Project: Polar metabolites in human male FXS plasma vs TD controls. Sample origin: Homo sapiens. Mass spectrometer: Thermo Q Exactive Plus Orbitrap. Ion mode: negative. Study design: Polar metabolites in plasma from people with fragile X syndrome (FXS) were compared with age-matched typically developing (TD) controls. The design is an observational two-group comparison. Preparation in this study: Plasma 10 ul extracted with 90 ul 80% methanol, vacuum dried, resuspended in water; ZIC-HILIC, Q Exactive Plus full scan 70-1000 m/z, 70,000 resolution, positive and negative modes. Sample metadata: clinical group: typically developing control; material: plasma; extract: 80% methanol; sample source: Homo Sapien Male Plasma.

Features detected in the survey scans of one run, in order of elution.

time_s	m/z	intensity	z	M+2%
501	431.001	1.2e5	-	-
501	567.088	9.6e4	-	-
501	231.062	6.5e4	-	-
502	475.100	2.5e5	1	-
502	137.939	1.9e5	-	-
502	454.045	1.5e5	-	-
502	103.998	1.0e5	-	-
502	342.998	4.9e5	-	-
502	545.105	2.7e5	-	-
502	447.038	2.1e5	-	-
502	299.007	7.4e4	-	-
502	429.027	6.8e4	-	-
503	118.040	7.0e5	-	-
503	91.029	5.3e5	-	-
503	149.046	1.9e5	-	-
503	180.033	1.6e5	-	-
504	670.560	8.8e4	-	-
505	94.982	2.1e5	-	-
505	123.044	1.7e5	-	-
505	243.062	1.3e5	-	-
507	617.275	1.2e5	-	-
507	603.260	1.1e5	-	-
508	133.050	5.1e5	-	-
508	291.138	2.7e5	-	-
508	124.050	1.7e5	-	-
508	671.147	1.6e5	-	-
508	622.125	1.0e5	-	-
508	352.052	7.8e4	-	-
509	168.006	3.8e5	-	-
509	291.120	2.3e5	-	-
509	165.509	2.2e5	-	-
509	329.063	3.8e5	-	-
509	674.043	3.8e5	-	-
509	329.080	2.0e5	-	-
510	329.532	6.1e5	-	-
510	664.065	5.0e5	-	-
510	291.110	4.2e5	-	-
510	290.928	4.1e5	-	-
510	171.498	3.5e5	-	-
510	328.843	3.5e5	-	-
510	328.968	3.0e5	-	-
510	328.992	3.0e5	-	-
510	272.033	2.9e5	-	-
510	169.975	2.6e5	-	-
510	678.041	1.9e5	-	-
510	283.017	1.7e5	-	-
510	125.984	1.7e5	-	-
510	226.974	1.2e5	-	-
511	233.077	1.3e5	-	-
512	496.046	7.4e5	-	-
512	72.771	6.7e5	-	-
512	651.080	6.5e5	2	-
512	254.993	6.4e5	-	-
512	200.995	6.3e5	-	-
512	82.258	5.9e5	-	-
512	157.097	5.5e5	-	-
512	621.122	4.5e5	-	-
512	244.001	4.3e5	-	-
512	670.059	3.6e5	2	-
512	73.230	3.5e5	-	-
512	201.088	3.2e5	-	-
512	97.181	2.5e5	-	-
512	261.073	2.3e5	-	-
512	240.042	2.3e5	-	-
512	289.068	1.9e5	-	-
512	256.001	7.8e5	-	-
512	681.051	5.1e5	-	-
512	228.990	4.3e5	-	-
512	667.057	3.0e5	-	-
512	257.021	2.6e5	-	-
512	301.035	2.6e5	-	-
512	513.023	2.5e5	-	-
512	239.035	1.9e5	-	-
512	665.068	1.8e5	-	-
512	348.506	1.5e5	-	-
512	257.045	1.2e5	-	-
513	164.005	8.0e5	-	-
513	123.042	7.5e5	-	-
513	337.021	6.9e5	-	-
513	159.113	5.5e5	-	-
513	187.072	4.1e5	-	-
513	973.129	4.0e5	-	-
513	369.010	3.9e5	-	-
513	203.103	3.8e5	-	-
513	163.990	2.9e5	-	-
513	505.040	2.4e5	2	-
513	77.296	1.9e5	-	-
514	486.562	4.3e5	2	-
514	269.009	4.0e5	-	-
514	256.014	3.3e5	-	-
514	496.548	2.8e5	-	-
515	164.019	7.0e5	-	-
515	157.021	5.8e5	-	-
515	652.081	4.2e5	-	-
515	164.078	2.8e5	-	-
515	143.082	2.5e5	-	-
515	74.991	1.1e5	-	-
515	348.004	4.0e5	-	-
515	274.076	2.6e5	-	-
515	291.047	2.3e5	-	-
515	267.030	1.9e5	-	-
515	647.084	1.3e5	-	-
516	92.024	4.8e5	-	-
516	283.025	3.4e5	-	-
516	164.939	3.3e5	-	-
516	316.053	2.1e5	-	-
516	86.023	1.7e5	-	-
516	291.125	1.4e5	-	-
516	329.080	1.8e5	-	-
518	88.039	7.5e5	-	-
518	351.050	7.0e5	-	-
518	369.061	5.3e5	-	-
518	622.124	9.7e4	-	-
519	151.062	2.3e5	-	-
519	476.084	2.2e5	-	-
519	94.976	1.6e5	-	-
520	99.044	8.8e4	-	-
521	603.260	1.0e5	-	-
522	186.078	2.7e5	-	-
522	86.023	2.4e5	-	-
522	151.039	1.2e5	-	-
522	447.038	1.1e5	-	-
522	685.032	1.0e5	-	-
522	95.011	8.8e4	-	-
522	180.033	8.8e4	-	-
522	670.057	6.8e4	-	-
522	687.030	8.2e4	-	-
523	683.035	2.3e5	-	-
523	629.102	7.9e4	-	-
525	345.001	2.1e5	-	-
525	315.006	1.7e5	-	-
525	266.089	1.3e5	-	-
525	135.970	1.1e5	-	-
525	138.019	8.4e4	-	-
525	122.975	8.1e4	-	-
525	315.099	1.9e5	-	-
525	314.979	1.1e5	-	-
525	617.276	9.9e4	-	-
525	504.126	9.2e4	-	-
525	243.057	6.8e4	-	-
526	80.964	5.6e5	-	-
526	265.057	2.6e5	-	-
526	130.050	2.2e5	-	-
526	117.055	8.2e4	-	-
526	176.496	7.4e4	-	-
526	608.136	1.8e5	-	-
526	315.077	1.6e5	-	-
526	315.001	1.3e5	-	-
526	288.055	8.2e4	-	-
526	393.019	7.5e4	-	-
527	315.057	7.9e5	-	-
527	174.088	5.7e5	-	-
527	314.866	2.0e5	-	-
527	669.047	1.7e5	-	-
527	260.036	1.3e5	-	-
527	126.027	8.9e4	-	-
527	271.045	7.8e4	-	-
527	351.997	7.2e4	-	-
529	175.994	7.0e5	-	-
529	91.029	6.2e5	-	-
529	176.992	4.7e5	2	-
529	271.052	2.7e5	-	-
529	671.044	1.4e5	-	-
529	389.009	1.0e5	-	-
529	228.089	8.2e4	-	-
529	103.002	6.6e4	-	-
529	607.133	7.5e5	-	-
529	631.091	7.0e5	1	6
529	609.138	6.7e4	-	-
530	78.760	3.0e5	-	-
530	177.992	2.8e5	-	-
530	127.039	9.6e4	-	-
530	139.039	7.4e4	-	-
530	373.032	6.8e4	-	-
531	355.034	9.4e4	-	-
531	653.073	7.5e4	-	-
532	91.029	7.0e5	-	-
532	75.007	7.0e5	-	-
532	148.051	6.1e5	-	-
532	82.028	5.6e5	-	-
532	110.035	2.9e5	-	-
532	95.024	2.8e5	-	-
532	144.056	2.3e5	-	-
532	146.035	2.1e5	-	-
532	210.078	1.6e5	-	-
532	133.059	1.3e5	-	-
532	160.061	1.2e5	-	-
532	154.086	1.0e5	-	-
532	99.044	9.6e4	-	-
532	171.077	7.2e4	-	-
533	224.023	7.1e5	-	-
533	122.035	6.9e5	-	-
533	134.035	6.4e5	-	-
533	92.024	6.3e5	-	-
533	136.051	5.3e5	-	-
533	186.078	4.8e5	-	-
533	108.019	4.7e5	-	-
533	159.067	4.6e5	-	-
533	133.051	4.4e5	-	-
533	124.051	4.2e5	-	-
